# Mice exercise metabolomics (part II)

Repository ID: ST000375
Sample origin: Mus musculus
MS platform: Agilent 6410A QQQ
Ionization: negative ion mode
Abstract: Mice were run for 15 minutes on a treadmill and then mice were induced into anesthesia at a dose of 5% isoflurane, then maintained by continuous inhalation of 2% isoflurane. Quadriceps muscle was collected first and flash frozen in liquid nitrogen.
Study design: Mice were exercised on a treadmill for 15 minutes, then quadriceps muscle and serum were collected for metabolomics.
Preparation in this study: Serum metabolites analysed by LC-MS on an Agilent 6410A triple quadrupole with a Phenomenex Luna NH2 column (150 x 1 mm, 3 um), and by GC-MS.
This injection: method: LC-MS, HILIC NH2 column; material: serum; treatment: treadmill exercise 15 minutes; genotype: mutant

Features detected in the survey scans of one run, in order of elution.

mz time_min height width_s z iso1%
423.967 18.14 1.1e3 25 - -
1054.128 18.14 9.0e2 5 - -
128.037 18.14 8.6e2 12 - -
693.086 18.16 2.5e3 5 1 34
711.100 18.16 1.7e3 6 - -
654.127 18.16 1.2e3 15 - -
146.047 18.16 1.2e3 7 - -
739.050 18.16 1.1e3 18 - -
229.015 18.16 1.1e3 10 - -
451.015 18.19 1.6e3 24 - -
256.239 18.21 8.2e2 9 - -
137.032 18.22 8.4e2 5 - -
261.061 18.24 1.1e3 12 - -
283.266 18.26 1.7e3 12 - -
345.092 18.27 1.2e3 20 - -
138.943 18.27 1.1e3 24 - -
189.044 18.29 1.7e3 6 - -
339.036 18.29 1.6e3 20 - -
327.018 18.29 1.2e3 21 - -
194.912 18.29 1.2e3 13 - -
170.908 18.29 1.0e3 5 - -
219.849 18.29 8.8e2 9 - -
209.937 18.31 1.5e3 19 - -
160.843 18.31 1.3e3 10 - -
255.826 18.31 1.1e3 5 - -
176.047 18.31 1.1e3 32 - -
336.903 18.31 1.1e3 6 - -
250.982 18.32 1.1e3 9 - -
461.274 18.34 9.6e2 20 - -
366.889 18.34 8.4e2 6 - -
248.973 18.37 2.8e3 19 - -
325.021 18.37 2.3e3 21 - -
233.926 18.37 2.3e3 21 - -
285.098 18.37 1.0e3 9 - -
229.014 18.37 9.5e2 8 - -
256.238 18.37 8.3e2 15 - -
234.923 18.39 2.4e3 17 - -
114.928 18.39 9.8e2 47 - -
250.985 18.41 1.1e3 13 - -
155.949 18.41 9.4e2 23 - -
136.938 18.42 1.9e3 25 - -
292.892 18.42 1.6e3 22 1 26
199.807 18.42 1.1e3 20 - -
331.108 18.42 8.5e2 17 - -
341.033 18.42 8.2e2 16 - -
274.055 18.44 1.6e3 19 - -
157.015 18.44 1.3e3 5 - -
662.155 18.44 1.1e3 10 - -
203.058 18.44 1.0e3 9 - -
214.917 18.47 1.3e3 21 - -
261.058 18.49 1.6e3 15 - -
134.897 18.49 1.3e3 74 - -
285.103 18.49 1.0e3 18 - -
366.891 18.49 8.9e2 7 - -
258.924 18.51 2.1e3 24 - -
195.813 18.51 1.7e3 23 - -
134.928 18.51 1.0e3 14 - -
196.910 18.51 1.0e3 6 - -
229.012 18.51 9.9e2 8 - -
268.902 18.51 8.7e2 18 - -
364.892 18.52 1.6e3 19 - -
173.959 18.52 1.2e3 30 - -
310.905 18.52 1.2e3 22 - -
219.851 18.52 9.6e2 9 - -
635.355 18.52 8.7e2 32 - -
255.823 18.54 1.4e3 16 - -
742.071 18.56 1.2e3 9 1 41
205.038 18.57 1.4e3 10 - -
198.957 18.59 8.5e2 23 - -
410.082 18.61 1.3e3 14 - -
147.032 18.62 2.6e3 12 - -
132.940 18.62 1.6e3 105 - -
296.998 18.62 1.4e3 12 - -
115.079 18.62 9.8e2 91 - -
424.099 18.62 9.7e2 14 - -
378.993 18.62 9.6e2 12 - -
199.046 18.62 9.6e2 9 - -
579.027 18.64 1.9e3 7 - -
154.999 18.64 1.4e3 11 - -
417.100 18.64 1.4e3 9 - -
302.910 18.64 1.2e3 6 - -
134.895 18.64 1.2e3 6 - -
256.240 18.64 1.0e3 28 - -
425.095 18.66 3.3e3 12 1 20
248.975 18.66 2.6e3 33 - -
87.011 18.66 2.3e3 8 - -
134.039 18.66 1.3e3 12 - -
300.018 18.66 1.2e3 7 - -
179.030 18.66 1.2e3 9 - -
371.975 18.66 1.0e3 13 - -
171.138 18.67 8.3e2 8 - -
420.977 18.71 8.7e2 22 - -
258.921 18.72 1.9e3 9 - -
143.110 18.72 1.2e3 52 - -
184.989 18.72 1.2e3 6 - -
433.298 18.74 1.2e3 99 - -
85.032 18.77 2.5e3 16 - -
116.965 18.77 9.3e2 67 - -
255.823 18.79 1.4e3 12 - -
297.825 18.79 9.1e2 8 - -
196.909 18.81 1.1e3 13 - -
327.017 18.81 1.1e3 12 - -
199.806 18.81 9.5e2 11 - -
285.099 18.81 8.6e2 9 - -
249.038 18.84 2.2e3 13 - -
283.267 18.84 1.9e3 29 - -
162.841 18.84 1.6e3 16 - -
138.942 18.84 8.9e2 23 - -
136.939 18.86 1.9e3 17 - -
173.958 18.87 1.6e3 11 - -
336.902 18.89 1.6e3 19 - -
176.048 18.89 1.1e3 13 - -
310.903 18.91 1.4e3 11 - -
168.994 18.91 8.8e2 11 - -
249.041 18.94 2.5e3 13 - -
197.811 18.94 2.1e3 49 - -
157.126 18.94 1.7e3 134 - -
255.828 18.94 1.3e3 5 - -
345.092 18.94 1.3e3 26 - -
274.058 18.94 1.2e3 7 - -
297.825 18.94 1.2e3 28 - -
489.281 18.94 1.1e3 45 - -
339.035 18.96 1.4e3 24 - -
461.269 18.96 8.6e2 43 - -
171.142 18.97 9.0e2 15 - -
330.920 18.99 9.0e2 16 - -
246.891 18.99 8.6e2 20 - -
312.907 19.01 1.8e3 9 - -
489.277 19.01 1.4e3 7 - -
234.924 19.02 2.4e3 19 - -
292.894 19.02 2.0e3 25 - -
162.842 19.02 1.5e3 22 - -
143.109 19.02 8.9e2 9 - -
248.047 19.04 1.1e3 28 - -
195.814 19.06 1.8e3 44 - -
289.915 19.06 8.9e2 21 - -
339.039 19.07 1.4e3 15 - -
261.061 19.07 1.2e3 28 - -
257.822 19.09 1.6e3 21 - -
160.845 19.09 1.5e3 44 - -
489.282 19.09 1.4e3 17 - -
199.809 19.09 1.2e3 14 - -
193.053 19.09 9.6e2 34 - -
248.977 19.11 2.2e3 14 - -
292.898 19.11 1.8e3 8 - -
111.014 19.11 1.2e3 11 - -
268.903 19.11 1.1e3 39 - -
327.021 19.11 8.6e2 20 - -
258.925 19.12 2.5e3 30 - -
221.845 19.12 9.3e2 39 - -
229.017 19.12 8.2e2 16 - -
255.824 19.14 1.9e3 24 - -
487.286 19.16 2.2e3 184 - -
176.051 19.17 9.1e2 13 - -
194.909 19.19 1.2e3 12 - -
196.908 19.21 1.2e3 13 - -
167.981 19.22 2.8e3 7 - -
78.962 19.22 1.3e3 8 - -
402.997 19.26 1.1e3 11 - -
384.997 19.26 9.4e2 24 - -
249.038 19.29 2.9e3 25 - -
219.848 19.29 1.2e3 16 - -
325.020 19.31 2.0e3 11 - -
274.055 19.31 1.4e3 38 - -
261.059 19.31 1.2e3 30 - -
176.047 19.32 1.3e3 34 - -
272.884 19.39 8.5e2 17 - -
294.994 19.41 2.1e3 13 - -
194.912 19.41 1.7e3 7 - -
521.938 19.41 1.6e3 8 - -
485.968 19.41 1.3e3 10 - -
891.006 19.41 8.6e2 7 - -
346.059 19.42 2.5e3 8 - -
853.049 19.42 2.5e3 7 1 28
499.959 19.42 2.1e3 8 - -
537.913 19.42 2.1e3 8 - -
483.982 19.42 1.8e3 7 - -
449.004 19.42 9.9e2 7 - -
208.074 19.42 9.6e2 41 - -
499.955 19.44 2.3e3 9 - -
501.947 19.44 1.7e3 8 - -
157.124 19.44 1.2e3 9 - -
158.927 19.44 1.2e3 9 - -
263.058 19.44 9.0e2 12 - -
539.912 19.46 8.2e2 11 - -
111.012 19.47 9.6e2 12 - -
248.976 19.49 2.2e3 33 - -
196.908 19.49 1.2e3 39 - -
257.927 19.49 9.9e2 37 - -
330.927 19.51 1.1e3 6 - -
503.279 19.52 1.3e3 56 - -
256.240 19.52 9.3e2 32 - -
325.021 19.54 2.3e3 81 - -
160.845 19.54 1.3e3 12 - -
327.020 19.54 1.1e3 76 - -
250.983 19.54 1.1e3 23 - -
418.113 19.56 2.5e3 8 - -
174.955 19.56 2.1e3 71 - -
255.236 19.57 3.4e3 25 - -
199.808 19.57 9.8e2 14 - -
